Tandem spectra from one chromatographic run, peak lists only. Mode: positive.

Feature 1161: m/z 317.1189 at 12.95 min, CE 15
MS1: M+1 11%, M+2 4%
[105.0702, 30]; [145.0924, 17]; [151.8813, 14]; [155.9194, 12]; [214.1268, 14]; [219.7977, 13]; [221.1056, 13]; [237.1108, 23]; [242.0971, 18]; [257.0911, 40]; [262.1814, 11]; [293.1857, 13]; [317.1228, 100]

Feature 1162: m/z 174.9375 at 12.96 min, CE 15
[109.0743, 27]; [117.0519, 51]; [120.0809, 36]; [130.0640, 40]; [132.0809, 44]; [133.0735, 25]; [133.1024, 47]; [136.0214, 27]; [144.0821, 36]; [147.0791, 29]; [149.0917, 44]; [159.0905, 45]; [159.1029, 100]; [161.0967, 78]

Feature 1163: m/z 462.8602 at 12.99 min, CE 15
[106.9492, 22]; [122.9248, 100]; [192.9140, 12]; [211.8928, 18]; [239.0666, 20]; [257.1549, 23]; [280.9610, 24]

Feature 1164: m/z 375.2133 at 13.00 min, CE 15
[174.9390, 56]; [190.1239, 47]; [234.1273, 44]; [255.2337, 100]; [263.2247, 53]; [276.1736, 71]; [289.1247, 68]; [302.1870, 56]; [303.9298, 88]

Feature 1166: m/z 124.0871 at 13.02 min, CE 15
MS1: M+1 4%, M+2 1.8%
[104.8908, 20]; [117.8791, 16]; [120.1377, 53]; [122.0424, 15]; [124.0849, 100]

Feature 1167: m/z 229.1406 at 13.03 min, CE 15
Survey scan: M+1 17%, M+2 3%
[115.0531, 31]; [124.0875, 91]; [130.0674, 60]; [142.0863, 38]; [144.0799, 33]; [149.0837, 51]; [149.1091, 40]; [150.0767, 51]; [158.0571, 49]; [158.0983, 42]; [162.2040, 36]; [165.0710, 100]; [170.0701, 47]; [170.0981, 98]; [174.0878, 100]; [175.0983, 76]; [196.1018, 33]; [197.7795, 33]; [201.1166, 51]; [211.0600, 58]; [214.0936, 42]; [215.1117, 38]

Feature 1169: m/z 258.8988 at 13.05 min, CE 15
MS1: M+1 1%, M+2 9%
[109.0843, 63]; [125.0632, 60]; [125.0715, 87]; [134.0831, 65]; [134.0952, 52]; [173.1075, 30]; [176.1441, 100]; [179.1174, 50]; [186.1014, 33]; [187.0875, 33]; [198.1290, 48]; [208.1554, 78]; [216.1243, 39]; [217.1343, 30]; [217.1680, 57]; [220.1575, 39]; [220.1725, 37]; [233.1363, 35]

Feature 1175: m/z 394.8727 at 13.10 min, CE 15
[173.0885, 43]; [205.1055, 100]; [210.0041, 57]; [231.1252, 63]; [240.8780, 51]; [312.1024, 63]; [318.1758, 49]; [328.7752, 49]; [354.1078, 74]; [379.2477, 77]

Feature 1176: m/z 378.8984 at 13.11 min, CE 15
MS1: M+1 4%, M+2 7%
[153.1131, 53]; [175.0568, 66]; [180.0859, 72]; [204.8387, 59]; [207.1209, 56]; [213.1130, 53]; [226.0406, 62]; [234.1183, 78]; [238.9167, 47]; [243.0027, 81]; [324.7634, 100]

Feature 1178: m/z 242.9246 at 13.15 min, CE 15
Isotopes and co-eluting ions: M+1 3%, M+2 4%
[104.1023, 31]; [104.8748, 20]; [122.0877, 40]; [124.0866, 100]; [126.1015, 32]; [133.9981, 31]; [147.8260, 30]; [148.0878, 86]; [165.1158, 25]; [170.0666, 49]; [176.9412, 33]; [177.2222, 20]; [180.9287, 30]; [184.8773, 32]; [186.8878, 32]; [188.1010, 24]; [189.1174, 26]; [197.9842, 20]; [199.1287, 20]; [204.1277, 64]; [207.1260, 26]; [211.7811, 30]; [211.9657, 20]; [223.1058, 21]; [227.1115, 24]; [231.1680, 29]; [236.7506, 33]; [236.7599, 25]

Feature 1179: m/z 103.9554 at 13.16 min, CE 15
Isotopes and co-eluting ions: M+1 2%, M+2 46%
[103.3411, 73]; [104.4528, 100]

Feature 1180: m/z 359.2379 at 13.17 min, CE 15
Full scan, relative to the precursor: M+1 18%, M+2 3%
[158.9667, 4]; [186.9162, 7]; [221.9070, 4]; [251.1020, 4]; [256.0966, 4]; [269.1320, 3]; [313.1925, 6]; [313.2026, 2]; [330.9023, 4]; [359.2387, 100]

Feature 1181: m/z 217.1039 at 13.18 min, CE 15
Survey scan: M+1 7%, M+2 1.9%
[113.1085, 22]; [116.0467, 21]; [123.0814, 19]; [135.0590, 14]; [137.1180, 18]; [138.1083, 14]; [149.1090, 18]; [162.0874, 19]; [175.0985, 38]; [175.1116, 19]; [177.1273, 27]; [177.9889, 18]; [178.0797, 26]; [201.1117, 19]; [217.1079, 100]

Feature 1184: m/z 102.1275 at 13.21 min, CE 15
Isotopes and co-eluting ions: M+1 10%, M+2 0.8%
[100.8195, 24]; [102.1277, 100]

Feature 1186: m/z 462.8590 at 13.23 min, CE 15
[104.9918, 22]; [107.1359, 14]; [107.9535, 15]; [122.9166, 21]; [122.9246, 100]; [174.9370, 10]; [190.9129, 10]; [226.9482, 26]; [246.0194, 16]; [252.9090, 12]; [330.1944, 12]; [341.3508, 10]; [345.9576, 41]; [351.1320, 9]; [379.2776, 22]; [422.0438, 11]; [425.2484, 12]; [427.2541, 25]

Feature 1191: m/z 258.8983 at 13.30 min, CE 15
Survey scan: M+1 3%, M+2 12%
[106.0655, 68]; [117.0566, 53]; [130.0689, 60]; [135.0942, 64]; [144.0790, 45]; [157.0885, 47]; [160.0834, 57]; [170.0991, 43]; [184.1095, 45]; [201.1119, 72]; [205.1172, 49]; [213.1001, 100]; [216.1740, 72]

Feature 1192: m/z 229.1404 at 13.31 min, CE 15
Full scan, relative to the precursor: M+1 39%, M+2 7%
[113.0086, 31]; [127.0561, 28]; [131.0726, 40]; [134.0916, 29]; [143.0712, 65]; [145.0775, 25]; [147.0916, 82]; [148.0903, 100]; [149.0696, 69]; [149.0844, 22]; [157.0645, 26]; [157.0902, 21]; [158.0873, 25]; [158.1003, 40]; [162.1034, 17]; [174.1037, 18]; [175.0971, 28]; [188.0952, 40]; [190.1147, 27]; [191.1286, 38]; [193.1512, 21]; [199.1083, 25]; [213.1181, 55]; [213.1386, 18]; [214.0968, 22]; [214.1175, 29]; [215.1172, 37]; [229.1420, 85]

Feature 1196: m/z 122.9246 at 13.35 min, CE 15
[101.0677, 37]; [102.9683, 47]; [104.8877, 100]; [105.9051, 63]; [106.0619, 35]; [108.0643, 47]; [109.1025, 43]; [111.8893, 51]; [113.0621, 40]; [115.0914, 35]; [115.9249, 90]; [117.9731, 39]; [118.8805, 31]; [119.0461, 67]; [120.8633, 63]; [120.9868, 31]

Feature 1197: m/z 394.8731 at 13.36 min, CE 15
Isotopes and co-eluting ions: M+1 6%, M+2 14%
[107.0576, 18]; [122.9239, 29]; [124.0898, 36]; [138.1803, 27]; [148.0835, 17]; [152.1804, 26]; [154.9321, 18]; [158.0955, 36]; [170.0704, 17]; [184.1050, 54]; [189.1077, 17]; [199.0048, 52]; [229.9237, 37]; [230.1387, 100]; [231.7746, 19]; [245.7228, 26]; [267.0007, 17]; [271.1657, 51]; [273.1543, 20]; [295.1572, 35]; [299.0468, 18]; [322.3022, 27]; [326.0562, 18]; [351.2387, 28]; [355.1492, 21]; [361.0590, 49]; [380.2067, 25]; [382.7299, 17]

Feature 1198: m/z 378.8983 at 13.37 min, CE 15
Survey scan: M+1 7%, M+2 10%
[105.0659, 43]; [106.9528, 31]; [123.0561, 41]; [160.0350, 28]; [162.1190, 33]; [185.0831, 44]; [199.0713, 39]; [209.1205, 37]; [210.9000, 31]; [222.1815, 74]; [226.9553, 85]; [253.1354, 43]; [254.1401, 33]; [262.1070, 26]; [267.0686, 35]; [278.1344, 28]; [319.1677, 65]; [320.1715, 61]; [322.1590, 63]; [336.1942, 72]; [338.1924, 100]; [341.1461, 57]; [353.9597, 26]; [361.1751, 46]

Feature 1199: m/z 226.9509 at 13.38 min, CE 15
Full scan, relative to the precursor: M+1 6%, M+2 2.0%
[101.9661, 20]; [104.0489, 25]; [107.0600, 92]; [121.0752, 60]; [121.0845, 43]; [121.0975, 48]; [127.9465, 21]; [148.0809, 28]; [148.0890, 70]; [148.1414, 26]; [149.0701, 43]; [149.0816, 100]; [158.0731, 31]; [168.0799, 34]; [170.0763, 26]; [171.0911, 35]; [171.1032, 23]; [184.0901, 28]; [186.0922, 33]; [187.0983, 22]; [187.9842, 27]; [188.0711, 29]; [189.1108, 66]; [190.1141, 50]; [199.0863, 61]; [213.1095, 29]; [213.1160, 23]; [214.0845, 43]

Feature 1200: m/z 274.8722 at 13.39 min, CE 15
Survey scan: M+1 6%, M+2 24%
[103.0562, 18]; [112.0493, 41]; [121.0737, 24]; [122.9268, 20]; [122.9991, 30]; [124.0865, 16]; [134.0699, 33]; [136.0818, 26]; [140.0664, 35]; [143.9163, 76]; [148.1153, 27]; [149.0824, 22]; [158.0604, 20]; [160.1051, 42]; [167.7979, 16]; [171.0332, 17]; [173.0930, 25]; [175.0919, 16]; [178.0886, 21]; [180.9619, 23]; [183.0393, 22]; [190.0969, 39]; [192.1421, 23]; [201.0481, 100]; [215.0891, 28]; [216.9130, 48]; [221.0793, 29]; [238.1592, 22]

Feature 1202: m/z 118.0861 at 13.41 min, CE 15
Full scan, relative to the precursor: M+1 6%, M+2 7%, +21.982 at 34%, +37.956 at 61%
[102.1190, 50]; [106.8693, 100]; [109.8640, 37]; [110.1334, 37]

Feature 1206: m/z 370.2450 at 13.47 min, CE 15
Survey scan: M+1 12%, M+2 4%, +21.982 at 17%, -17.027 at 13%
[107.0581, 57]; [124.0849, 67]; [138.0137, 63]; [140.9143, 57]; [148.0886, 47]; [164.8758, 47]; [172.9579, 47]; [181.8972, 53]; [186.9220, 43]; [197.8169, 100]; [197.8932, 84]; [198.8700, 49]; [200.8442, 49]; [201.8687, 63]; [211.8496, 37]; [218.9171, 51]; [220.8551, 38]; [224.8026, 39]; [246.8641, 57]; [258.8407, 75]; [264.1205, 41]; [267.7520, 39]; [285.8635, 59]; [291.8511, 37]; [294.8007, 49]; [313.0710, 43]; [318.9293, 67]; [364.8019, 41]

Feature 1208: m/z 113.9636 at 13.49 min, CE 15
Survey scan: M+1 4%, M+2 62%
[104.9078, 100]

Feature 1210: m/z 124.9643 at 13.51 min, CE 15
[101.6855, 100]

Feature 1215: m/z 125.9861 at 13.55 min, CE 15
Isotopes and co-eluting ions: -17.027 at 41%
[108.5052, 100]; [119.3965, 60]

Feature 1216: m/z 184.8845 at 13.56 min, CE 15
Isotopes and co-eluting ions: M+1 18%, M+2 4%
[100.9570, 71]; [101.9622, 33]; [143.9177, 47]; [144.9946, 63]; [145.9148, 35]; [158.9607, 100]

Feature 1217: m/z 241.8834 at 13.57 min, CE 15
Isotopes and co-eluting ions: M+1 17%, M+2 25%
[113.9656, 74]; [114.9616, 39]; [115.0831, 39]; [115.9265, 61]; [116.9744, 45]; [125.1010, 37]; [127.8872, 68]; [131.1331, 100]; [140.8919, 39]; [142.8852, 42]; [143.9110, 50]; [151.8626, 55]; [156.8886, 66]; [172.8597, 39]; [178.8887, 53]; [193.7755, 68]; [202.9825, 50]; [235.0926, 63]; [235.8416, 50]; [240.2544, 84]

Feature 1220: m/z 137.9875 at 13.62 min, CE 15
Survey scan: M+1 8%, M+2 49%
[100.9597, 100]; [104.0924, 74]; [107.8938, 100]; [114.9710, 95]; [122.0581, 79]; [123.1362, 84]

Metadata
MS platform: Waters SYNAPT G2-S
